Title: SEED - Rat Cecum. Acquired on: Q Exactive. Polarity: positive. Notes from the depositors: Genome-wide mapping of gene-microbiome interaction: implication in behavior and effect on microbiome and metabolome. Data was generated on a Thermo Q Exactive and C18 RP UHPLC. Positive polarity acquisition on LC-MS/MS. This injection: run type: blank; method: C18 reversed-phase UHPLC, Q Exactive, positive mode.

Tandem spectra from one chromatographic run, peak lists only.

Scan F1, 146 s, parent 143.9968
60.9868; 3
62.9294; 3
78.9972; 9
84.9597; 100
97.0075; 29
102.0128; 6
102.9704; 14
104.0085; 3
120.0235; 85
120.9806; 3
121.9659; 22
122.0192; 100

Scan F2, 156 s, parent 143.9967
62.9294; 5
78.9970; 4
84.9598; 100
97.0076; 24
102.0129; 7
102.9701; 15
120.0235; 75
120.9807; 2
121.9660; 24
122.0191; 90

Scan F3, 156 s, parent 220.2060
54.9554; 5
72.2925; 6
90.9767; 24
103.8083; 5
104.2087; 5
220.2059; 100

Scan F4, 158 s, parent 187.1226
63.0298; 3
83.0855; 5
88.0216; 18
187.1225; 100

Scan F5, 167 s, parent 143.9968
60.9581; 3
60.9870; 4
62.9294; 6
78.9971; 7
84.9597; 83
97.0075; 28
102.0130; 6
102.9701; 16
103.9551; 2
104.0083; 2
120.0235; 75
120.9808; 5
121.9661; 30
122.0191; 100

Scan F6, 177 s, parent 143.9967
60.9580; 3
60.9868; 4
62.9294; 3
78.9971; 6
79.0179; 6
84.9597; 82
88.0232; 2
97.0075; 27
102.0128; 6
102.9699; 10
103.9557; 2
104.0088; 4
120.0235; 78
121.9660; 30
122.0191; 100

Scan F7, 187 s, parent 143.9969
60.9581; 5
60.9869; 3
62.9294; 5
78.9973; 9
79.0180; 5
84.9598; 68
97.0076; 30
102.0128; 8
102.9704; 15
103.9557; 4
104.0085; 2
120.0235; 76
120.9807; 4
121.9661; 29
122.0192; 100

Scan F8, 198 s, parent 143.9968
60.9580; 4
62.9294; 6
78.9974; 8
79.0180; 7
84.9598; 67
88.0233; 3
97.0076; 21
102.0127; 8
102.9703; 10
103.9555; 5
104.0088; 3
120.0235; 71
120.9811; 2
121.9661; 36
122.0192; 100

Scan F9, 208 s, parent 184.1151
57.9262; 7
60.9580; 34
61.0108; 7
81.0700; 29
84.9598; 100
95.0156; 14
102.9699; 9
118.9677; 9
119.9689; 7
131.0974; 7
143.9963; 14
161.0994; 13
162.0080; 11

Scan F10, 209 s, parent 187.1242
78.0998; 4
80.9424; 3
83.0856; 6
88.0216; 24
187.1226; 100

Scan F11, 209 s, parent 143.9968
60.9581; 4
62.9295; 4
78.9973; 6
84.9598; 66
97.0076; 20
102.0130; 6
102.9702; 13
103.9554; 4
104.0087; 2
120.0236; 62
121.9661; 31
122.0192; 100

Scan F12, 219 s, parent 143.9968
60.9581; 5
62.9294; 6
78.9971; 6
79.0178; 11
84.9597; 53
88.0232; 6
97.0075; 21
102.0130; 5
102.9700; 10
103.9558; 4
120.0235; 64
121.9660; 33
122.0191; 100

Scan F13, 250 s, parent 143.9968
56.9652; 3
60.9580; 7
62.9294; 12
78.9971; 5
79.0179; 13
84.9597; 52
88.0233; 3
97.0075; 22
102.0129; 6
102.9702; 7
103.9555; 6
120.0235; 49
121.9660; 46
122.0191; 100

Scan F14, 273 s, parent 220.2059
52.0090; 2
90.9765; 18
150.8178; 2
156.9583; 2
156.9687; 16
178.8148; 3
220.2059; 100

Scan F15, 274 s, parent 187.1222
59.0520; 2
83.0857; 3
85.9847; 2
88.0216; 14
166.8783; 2
187.1223; 100

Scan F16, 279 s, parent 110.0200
67.0545; 8
77.9991; 10
87.0041; 100
96.0094; 9

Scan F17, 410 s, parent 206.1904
70.0637; 4
80.9476; 5
84.8959; 4
113.9638; 21
114.9651; 8
115.9638; 65
133.9751; 10
157.0814; 4
162.1286; 10
206.1905; 100

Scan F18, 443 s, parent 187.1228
73.1066; 3
88.0213; 30
122.9644; 15
133.9703; 3
145.9802; 3
187.1228; 100

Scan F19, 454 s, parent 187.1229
50.0619; 3
70.0913; 3
83.0856; 5
88.0214; 29
122.9642; 18
154.9547; 5
187.1225; 100

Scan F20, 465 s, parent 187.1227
75.0627; 3
76.0029; 3
88.0216; 21
90.0282; 3
122.9641; 14
123.9649; 4
141.8140; 4
175.8275; 3
187.1229; 100

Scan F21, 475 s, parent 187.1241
83.0666; 3
83.0855; 5
88.0215; 21
122.9643; 23
123.9636; 3
136.9161; 3
145.9814; 3
187.1225; 100

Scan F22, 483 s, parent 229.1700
53.0720; 4
229.1695; 100

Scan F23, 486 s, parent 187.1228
54.9972; 2
83.0858; 6
88.0215; 21
90.9974; 3
122.9643; 23
123.9650; 4
141.1346; 3
145.9807; 3
154.9538; 3
187.1224; 100

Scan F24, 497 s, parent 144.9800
62.9294; 21
103.9554; 14
121.9660; 100
144.9820; 4

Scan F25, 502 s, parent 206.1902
72.9374; 2
80.9479; 3
113.9636; 17
114.9653; 6
115.9640; 82
116.9719; 2
131.9744; 6
133.9745; 29
134.0963; 3
148.1119; 2
156.9904; 2
162.1277; 6
165.9912; 9
184.0015; 8
206.1902; 100

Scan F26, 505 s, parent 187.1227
63.9277; 2
83.0855; 2
88.0213; 10
122.9646; 16
123.9639; 2
145.9809; 4
187.1226; 100

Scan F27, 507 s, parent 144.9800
62.9295; 19
103.9555; 13
121.9661; 100
144.9821; 4

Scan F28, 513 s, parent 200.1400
64.9778; 8
74.0966; 24
76.9331; 4
90.9765; 19
100.0752; 4
117.9594; 59
135.9703; 22
200.1433; 100

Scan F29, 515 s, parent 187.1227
83.0856; 2
85.9469; 2
88.0214; 15
122.9644; 17
123.9639; 4
187.1225; 100

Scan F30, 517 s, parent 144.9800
62.9294; 20
103.9555; 14
121.9661; 100
144.9822; 4

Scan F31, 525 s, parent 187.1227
57.0411; 1
66.0080; 1
67.0956; 1
83.0856; 2
88.0217; 10
116.9785; 1
122.9643; 9
123.9643; 2
145.9805; 2
187.1226; 100

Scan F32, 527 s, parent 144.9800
62.9294; 20
103.9555; 12
121.9661; 100
144.9821; 4

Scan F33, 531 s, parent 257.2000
59.9025; 5
87.9774; 7
99.0725; 6
173.9880; 11
257.2015; 100

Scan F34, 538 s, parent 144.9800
62.9294; 20
103.9555; 14
121.9661; 100
144.9821; 4

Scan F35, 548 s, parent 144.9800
62.9294; 20
103.9555; 14
121.9661; 100
144.9820; 4

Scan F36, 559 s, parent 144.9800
62.9295; 20
103.9555; 14
121.9661; 100
144.9821; 4

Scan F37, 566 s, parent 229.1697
175.8981; 4
229.1697; 100

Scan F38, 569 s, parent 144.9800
62.9294; 22
103.9556; 13
121.9661; 100
144.9822; 4

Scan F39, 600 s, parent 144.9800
62.9294; 17
103.9553; 14
121.9660; 100
144.9821; 5

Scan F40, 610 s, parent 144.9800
62.9294; 17
103.9553; 14
121.9660; 100
144.9821; 4

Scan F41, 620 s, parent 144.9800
62.9294; 18
103.9554; 13
121.9660; 100
144.9825; 3

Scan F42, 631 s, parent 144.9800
62.9294; 18
103.9554; 13
121.9660; 100
144.9820; 4

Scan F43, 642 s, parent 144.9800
62.9294; 21
103.9555; 14
121.9661; 100
144.9822; 4

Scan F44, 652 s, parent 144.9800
62.9294; 22
103.9555; 13
121.9660; 100
144.9821; 4

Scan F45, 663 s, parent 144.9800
62.9294; 17
103.9554; 12
121.9661; 100
144.9822; 4

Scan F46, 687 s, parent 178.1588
119.0500; 4
178.1588; 100

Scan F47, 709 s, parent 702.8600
90.9765; 62
95.0587; 3
95.1040; 2
120.8629; 2
136.8758; 3
158.9640; 64
226.9512; 100
294.9401; 4
299.3075; 3
300.6986; 3
362.9259; 15
689.0329; 3
